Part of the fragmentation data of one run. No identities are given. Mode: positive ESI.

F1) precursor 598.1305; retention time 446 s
125.0962:15 133.0877:20 177.1090:14 283.1782:14 303.1563:14 311.2946:100 312.2967:15 333.1880:14 377.2230:12 527.3561:12

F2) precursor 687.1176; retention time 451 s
87.0434:4 89.0591:11 133.0862:16 144.0787:4 177.1124:9 227.1300:4 311.2948:100 312.2961:18 377.2103:5 421.2395:4

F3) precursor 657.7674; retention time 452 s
89.0582:8 109.1000:5 133.0876:16 177.1127:7 311.2947:100 312.2979:28 333.1675:5 377.2152:9 421.2451:5 513.3348:4

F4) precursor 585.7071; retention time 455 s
95.0848:7 133.0858:9 149.1315:5 177.1087:8 289.1829:6 311.2943:100 312.2984:30 313.3035:8 333.1871:10 421.2425:7

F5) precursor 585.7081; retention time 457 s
125.0977:4 133.0864:8 144.0749:4 159.1127:7 177.1130:4 243.1210:4 261.1502:5 311.2938:100 312.2979:24 378.2278:4

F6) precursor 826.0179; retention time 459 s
133.0878:20 311.2944:100 312.2993:37 313.2946:9 333.1855:13 421.2954:16 423.3067:17 424.3033:12 823.5325:14 826.0214:57

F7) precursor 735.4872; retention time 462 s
133.0858:9 177.1134:14 283.2678:7 311.2939:100 312.2979:27 313.2982:5 377.2227:5 731.4748:5 733.4744:13 735.4885:13

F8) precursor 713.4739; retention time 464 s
133.0841:9 155.1091:11 165.0963:9 227.1276:13 283.2608:17 311.2953:100 312.2995:35 417.2231:22 711.4512:18 713.4645:12

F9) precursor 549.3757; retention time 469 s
224.0891:5 235.0940:9 311.2942:37 312.2997:9 313.2704:6 339.2952:5 491.3437:5 547.3658:12 547.3936:11 549.3757:100

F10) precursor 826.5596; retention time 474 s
171.1395:62 172.1427:15 177.1084:11 199.1690:52 227.1309:17 227.2012:100 283.2599:10 309.2786:20 311.2957:17 824.5486:16

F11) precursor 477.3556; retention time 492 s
143.1110:9 145.1047:8 177.0528:6 193.0801:7 205.1923:7 207.0651:6 251.0636:7 461.3370:12 475.3383:33 477.3542:100

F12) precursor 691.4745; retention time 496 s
211.0955:16 227.1284:23 333.1670:13 409.2230:15 437.2152:15 505.3502:18 533.3802:20 688.4837:16 689.4598:100 691.4741:88

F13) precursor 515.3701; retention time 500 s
163.1130:8 179.1467:6 181.1233:5 209.1161:5 233.1151:100 234.1186:22 261.1469:84 262.1487:10 513.3499:6 515.3681:31

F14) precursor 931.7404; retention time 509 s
133.0844:2 283.2628:2 425.3596:5 477.3553:6 478.3561:3 533.3783:7 534.3886:3 929.6035:3 929.6665:6 931.7391:100

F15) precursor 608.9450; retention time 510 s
115.0728:62 115.1147:53 167.1080:54 173.1559:86 183.1042:100 227.2018:88 275.1656:78 371.2421:56 429.2820:56 606.4486:56

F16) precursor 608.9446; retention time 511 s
153.0912:55 167.1071:62 173.1513:100 183.1065:42 227.2014:47 231.1967:48 309.1655:39 323.1873:59 437.3586:78 606.4418:96

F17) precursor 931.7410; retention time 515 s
97.0642:2 199.1688:2 309.2800:3 477.3538:10 478.3618:3 519.3998:2 521.3784:2 927.6501:2 929.6531:3 931.7416:100

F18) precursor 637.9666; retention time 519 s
115.1128:44 117.0901:26 173.1553:93 181.1019:23 231.1949:26 387.2682:32 485.3385:23 634.4479:36 635.4489:100 636.4601:39

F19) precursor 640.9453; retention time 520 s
117.0915:5 147.1165:3 155.1091:3 173.1552:7 183.1004:6 317.1733:5 359.1805:4 369.2659:4 601.4349:3 640.9459:100

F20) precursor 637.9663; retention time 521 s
115.1102:93 117.0909:65 173.1536:94 175.1339:42 231.1977:56 311.2201:42 429.2812:49 634.4337:48 635.4470:100 636.4491:41

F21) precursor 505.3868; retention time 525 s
134.1020:2 165.1220:2 179.0590:3 227.1909:3 284.3315:3 335.1780:2 429.3873:2 503.2768:6 503.3668:3 505.3857:100

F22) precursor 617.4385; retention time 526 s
163.1116:2 195.0985:1 233.1121:1 331.1533:6 332.1546:3 333.1675:17 334.1720:4 335.1788:4 615.4245:9 617.4383:100

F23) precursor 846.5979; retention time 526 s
227.2005:8 228.2050:6 229.2080:1 256.2350:1 309.2790:3 310.2820:1 843.5825:3 844.5835:3 845.0801:2 846.5982:100

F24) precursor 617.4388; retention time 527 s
293.1797:1 307.1855:1 331.1532:2 333.1688:7 334.1701:1 335.1834:2 361.1940:1 363.2158:2 615.4212:5 617.4382:100

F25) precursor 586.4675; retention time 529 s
111.0805:13 191.1053:7 227.1301:7 302.1740:8 315.1623:6 317.1715:100 318.1756:20 411.3649:8 412.3606:6 586.4681:7

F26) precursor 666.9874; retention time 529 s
115.1110:55 117.0905:55 173.1539:100 175.1340:37 231.1969:47 233.1747:28 311.2206:30 369.2573:29 429.2822:36 663.4777:28

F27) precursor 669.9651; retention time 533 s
123.0795:8 165.0925:8 167.1073:8 173.1525:9 317.1740:11 373.1918:8 415.3190:12 416.3297:11 417.2287:9 669.9658:100

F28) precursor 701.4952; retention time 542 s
401.2388:3 415.2086:5 417.2256:32 418.2286:7 419.2379:8 698.4853:36 698.9861:23 699.4860:22 699.9904:9 701.4962:100

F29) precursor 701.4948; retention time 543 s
124.0874:5 401.2315:4 415.2090:6 417.2249:21 418.2287:5 419.2362:7 698.4839:10 698.9885:10 699.4814:14 701.4945:100

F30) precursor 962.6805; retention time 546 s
177.1101:10 227.1989:10 283.2659:11 291.1600:12 309.2774:17 545.4149:20 959.6362:24 960.1391:8 960.6681:18 962.6754:100

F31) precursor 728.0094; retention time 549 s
115.1118:5 117.0909:4 173.1541:9 371.2427:4 417.2245:4 445.2578:6 724.8369:8 725.5038:7 726.5092:4 728.0090:100

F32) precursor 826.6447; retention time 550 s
227.2011:100 228.2048:17 255.2322:92 256.2361:20 309.2780:4 311.2964:4 824.6450:11

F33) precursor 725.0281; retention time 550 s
115.1121:42 117.0909:27 123.0819:25 173.1538:100 174.1575:24 175.1356:26 231.1941:44 262.2537:56 429.2808:29 723.4950:22

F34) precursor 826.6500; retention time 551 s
199.1694:4 227.2014:100 228.2041:16 255.2325:100 256.2354:18 283.2627:5 824.6420:10

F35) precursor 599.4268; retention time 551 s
159.0792:11 317.1730:18 319.1883:11 343.2227:15 345.2007:10 443.3494:100 444.3510:25 485.3590:15 597.4650:18 599.4296:21

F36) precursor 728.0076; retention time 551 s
173.1553:10 415.2084:9 417.2243:15 419.2390:9 445.2553:13 724.8316:8 725.1650:16 725.5070:11 725.8314:8 728.0063:100

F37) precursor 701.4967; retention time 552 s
317.1745:6 399.2140:5 401.2261:7 415.2085:17 417.2231:83 418.2297:24 419.2382:13 698.4423:6 699.4815:18 701.4949:100

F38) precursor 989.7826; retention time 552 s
193.0897:1 307.1443:1 309.2794:4 311.2905:2 435.2693:2 985.6971:2 985.8171:1 986.6879:3 987.7005:5 989.7800:100

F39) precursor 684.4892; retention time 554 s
173.1536:39 183.1027:18 399.2144:76 400.2241:29 401.2279:100 402.2331:28 403.2456:63 527.4010:18 681.4647:18 684.4895:51

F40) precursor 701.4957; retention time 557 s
223.0882:7 401.2334:7 415.2104:8 417.2246:89 418.2307:28 419.2379:7 443.3482:9 698.4575:7 699.5045:21 701.4960:100

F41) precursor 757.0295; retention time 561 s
157.1244:6 173.1554:7 255.2326:8 283.2669:5 419.2424:5 471.3097:5 473.2841:5 501.2823:5 754.5746:5 757.0291:100

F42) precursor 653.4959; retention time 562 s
149.0946:1 165.0912:1 227.2010:1 228.2042:1 257.2432:1 345.2035:1 425.2915:1 453.3186:1 651.5064:1 653.4957:100

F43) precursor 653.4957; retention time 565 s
153.0908:7 175.1342:7 345.2068:12 369.2091:9 371.2213:7 401.2278:8 651.4377:7 651.4894:8 651.6889:7 653.4956:100

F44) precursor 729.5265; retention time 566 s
279.1583:7 415.2096:8 417.2232:26 443.2394:8 445.2569:14 447.2626:10 473.2875:10 726.5363:13 727.5126:28 729.5255:100

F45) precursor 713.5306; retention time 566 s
345.2024:15 399.2143:14 401.2293:67 402.2331:15 417.2232:14 429.2599:67 430.2666:20 431.2778:24 711.5083:22 713.5309:100

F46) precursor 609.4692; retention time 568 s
179.0698:13 197.0831:17 299.1623:34 300.1649:14 315.1579:14 327.1906:43 329.1713:14 606.4128:13 607.4845:13 609.4677:100

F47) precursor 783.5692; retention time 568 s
117.0902:24 173.1533:98 214.1514:30 233.1738:27 309.2783:42 429.2856:18 499.2664:27 501.2841:100 502.2924:19 781.5598:30

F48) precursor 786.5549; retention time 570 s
115.1124:9 173.1515:9 309.2799:12 501.2848:34 502.2903:17 503.2969:8 549.4131:8 783.5399:23 784.5462:20 786.5560:100

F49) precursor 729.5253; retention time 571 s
223.0917:8 283.2602:8 415.2059:7 417.2262:40 418.2223:12 419.2407:9 445.2550:13 445.2878:7 727.5137:26 729.5257:100

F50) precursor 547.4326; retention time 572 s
263.1627:100 264.1649:12 298.3510:4 544.4066:5 545.3652:3 547.4319:17

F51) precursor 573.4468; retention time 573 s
227.2011:39 233.1161:100 234.1188:10 261.1455:23 262.1501:7 263.1625:61 264.1659:12 291.1926:53 292.2023:12 573.4489:64

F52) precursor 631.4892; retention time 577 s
307.1903:5 317.1681:9 319.1888:100 320.1923:16 321.1937:5 345.2019:6 347.2200:8 375.2490:5 629.4698:6 631.4880:25

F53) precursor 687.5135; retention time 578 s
345.2090:5 377.2331:6 399.2148:5 401.2297:89 402.2333:29 403.2455:46 404.2465:9 685.5052:49 685.5567:100 687.5147:29

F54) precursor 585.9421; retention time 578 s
121.1043:7 231.0931:7 261.1479:20 275.1642:10 301.1799:8 303.1968:9 377.2082:8 582.4753:13 582.8723:7 583.4887:100

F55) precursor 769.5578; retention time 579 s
255.2322:8 283.2632:14 284.2677:9 483.2710:11 485.2874:100 486.2916:29 487.2998:16 766.5201:7 766.6127:8 767.5406:21

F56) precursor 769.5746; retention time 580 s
227.2022:3 255.2320:4 256.2357:2 283.2632:4 284.2667:4 483.2715:2 485.2872:13 486.2916:4 767.5443:2 769.5775:100

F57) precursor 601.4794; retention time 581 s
113.0588:12 261.1478:100 267.2315:10 275.1615:18 289.1779:38 317.2109:13 319.1900:11 344.2268:13 599.4611:15 601.4849:42

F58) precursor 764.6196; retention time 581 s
151.1126:8 199.1696:29 223.1335:8 227.2006:76 228.2031:11 255.2322:28 283.2639:100 284.2675:16 311.2953:29 445.2956:12

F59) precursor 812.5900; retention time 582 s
117.0903:40 173.1547:100 283.2639:48 309.2802:72 499.2613:57 501.2794:78 503.2967:43 529.3543:75 810.5609:50 812.5949:57

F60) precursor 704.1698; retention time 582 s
115.1126:37 173.1539:44 283.2611:35 377.2303:26 389.2314:27 391.2463:100 402.2318:28 701.4588:33 701.5282:59 702.5353:34

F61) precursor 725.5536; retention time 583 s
149.0971:2 167.1056:3 267.1563:2 284.2700:3 359.2210:3 377.2299:3 417.2278:5 443.2776:3 471.3064:2 725.5520:100

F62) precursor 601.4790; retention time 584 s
259.1303:13 261.1463:78 262.1494:21 275.1624:100 276.1630:28 289.1776:44 319.1928:24 343.2222:16 599.4641:13 601.4779:46

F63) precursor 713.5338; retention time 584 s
399.2130:6 401.2312:100 402.2343:27 403.2380:11 427.2439:3 429.2600:6 431.2782:10 710.5635:4 711.5139:8 713.5325:53

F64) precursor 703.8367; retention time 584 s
115.1119:37 173.1528:53 283.2671:41 361.1965:33 389.2320:73 391.2454:72 401.2337:35 403.2463:60 700.5215:47 701.5296:100

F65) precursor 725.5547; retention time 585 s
227.2015:3 283.2629:3 284.2694:3 401.2299:3 417.2288:4 443.2811:2 722.5839:2 723.5182:4 723.5645:3 725.5546:100

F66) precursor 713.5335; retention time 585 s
283.2663:4 399.2171:4 401.2306:100 402.2364:29 403.2396:7 429.2650:3 431.2810:7 711.5168:8 713.5333:46

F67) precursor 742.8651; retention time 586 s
173.1534:100 231.1943:62 307.2643:48 309.2784:74 311.2170:33 401.2310:46 403.2453:100 417.2248:41 429.2608:39 740.5645:70

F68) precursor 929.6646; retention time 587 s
255.2303:7 283.2630:100 284.2636:16 309.2765:14 311.2953:9 499.3171:8 645.4024:9 926.6503:9 927.6545:32 929.6679:54

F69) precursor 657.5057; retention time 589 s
317.1736:100 318.1786:16 345.2040:21 347.2184:9 359.2215:13 361.2354:16 362.2452:12 373.2366:16 655.4899:10 657.5048:39

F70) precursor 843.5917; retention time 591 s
173.1534:18 283.2638:21 309.2809:14 311.2961:13 429.2755:10 513.3550:10 840.6330:12 841.6055:45 841.9143:30 843.5968:100

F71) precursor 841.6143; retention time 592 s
99.0813:31 173.1555:80 231.1931:30 283.2636:100 284.2684:38 837.6427:35 838.6387:77 839.6333:66 839.9045:31 841.6094:100

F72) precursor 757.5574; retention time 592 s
283.2655:19 309.2805:28 417.2271:26 445.2570:20 469.2939:30 470.2970:27 473.2867:28 754.5665:31 755.5475:37 757.5574:100

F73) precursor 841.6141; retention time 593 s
117.0925:16 173.1556:40 283.2635:100 284.2676:29 309.2789:17 311.2929:19 530.3411:11 838.6412:25 839.6329:47 841.6052:47

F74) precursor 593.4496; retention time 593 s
187.0720:8 223.1365:13 227.1983:19 255.2312:70 256.2294:8 283.2644:11 293.1216:9 308.2943:8 461.2667:9 593.4509:100

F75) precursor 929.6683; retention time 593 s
283.2641:17 309.2776:29 310.2853:19 311.2940:23 443.3512:17 645.4001:18 713.5349:17 926.7273:17 927.6547:70 929.6733:100

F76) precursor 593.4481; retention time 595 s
133.0870:8 223.1322:8 235.1264:9 256.2397:8 263.9539:8 273.1698:8 553.4299:9 591.3414:9 591.4587:12 593.4485:100

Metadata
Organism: Homo sapiens
MS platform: maXis
Preparation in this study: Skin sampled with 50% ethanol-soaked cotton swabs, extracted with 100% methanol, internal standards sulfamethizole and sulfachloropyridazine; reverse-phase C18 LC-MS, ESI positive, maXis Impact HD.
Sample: treatment: immunosuppressant therapy after organ transplant; material: hand skin swab; method: reverse phase C18, ESI positive, maXis Impact HD; extract: methanol 100%; side: Right; time: lab visit; clinical group: transplant recipients, chronic illness
Data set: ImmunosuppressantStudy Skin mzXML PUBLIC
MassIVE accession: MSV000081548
